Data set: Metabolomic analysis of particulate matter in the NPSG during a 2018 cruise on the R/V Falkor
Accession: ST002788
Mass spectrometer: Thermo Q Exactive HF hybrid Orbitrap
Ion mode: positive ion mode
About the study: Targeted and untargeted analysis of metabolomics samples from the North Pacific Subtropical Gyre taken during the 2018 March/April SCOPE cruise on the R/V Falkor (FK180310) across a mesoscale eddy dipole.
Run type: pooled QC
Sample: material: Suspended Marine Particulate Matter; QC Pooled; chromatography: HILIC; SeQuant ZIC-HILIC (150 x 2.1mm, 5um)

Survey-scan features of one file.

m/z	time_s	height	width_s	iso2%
727.821	1290	1.9e6	22	-
769.812	1290	1.9e6	20	-
811.803	1290	1.8e6	20	-
862.813	1290	1.7e6	30	-
853.794	1290	1.6e6	16	-
747.831	1290	1.6e6	21	-
354.895	1290	1.5e6	32	-
705.839	1290	1.5e6	17	-
760.794	1290	1.5e6	24	-
720.776	1290	1.4e6	24	-
236.922	1290	1.3e6	33	-
782.776	1290	1.3e6	17	-
169.980	1290	1.3e6	38	-
831.813	1290	1.2e6	17	-
780.802	1290	1.2e6	16	-
804.759	1290	1.2e6	25	-
696.820	1290	1.1e6	17	-
764.740	1290	1.0e6	23	-
826.739	1290	9.6e5	16	-
319.904	1290	9.3e5	31	-
612.838	1290	9.1e5	18	-
742.755	1290	8.6e5	28	-
707.812	1290	8.4e5	12	-
106.972	1290	7.2e5	31	-
749.803	1290	6.9e5	16	-
718.802	1290	6.7e5	16	-
759.323	1290	6.4e5	16	-
302.905	1290	6.1e5	36	-
250.892	1290	5.8e5	8	-
209.973	1290	5.5e5	37	-
854.296	1290	5.0e5	15	-
290.884	1290	5.0e5	4	-
519.838	1290	4.9e5	5	-
667.793	1290	4.8e5	12	-
675.341	1290	4.8e5	12	-
875.775	1290	4.3e5	16	-
729.794	1290	3.9e5	12	-
605.793	1290	3.8e5	12	-
65.020	1290	3.2e5	12	-
709.784	1290	3.2e5	13	-
678.777	1290	3.2e5	17	-
751.775	1290	3.0e5	5	-
762.765	1290	2.8e5	14	-
360.923	1290	2.7e5	4	-
792.293	1290	2.5e5	19	-
144.928	1291	1.4e6	10	-
87.092	1292	2.4e7	4	-
101.071	1292	8.6e6	5	-
111.092	1292	7.0e6	3	-
75.056	1292	1.9e6	3	-
113.108	1292	1.2e6	4	-
130.134	1292	5.5e5	6	-
128.082	1292	4.9e5	6	-
102.092	1292	3.5e5	7	-
73.077	1293	1.7e6	5	-
88.076	1293	4.3e5	6	-
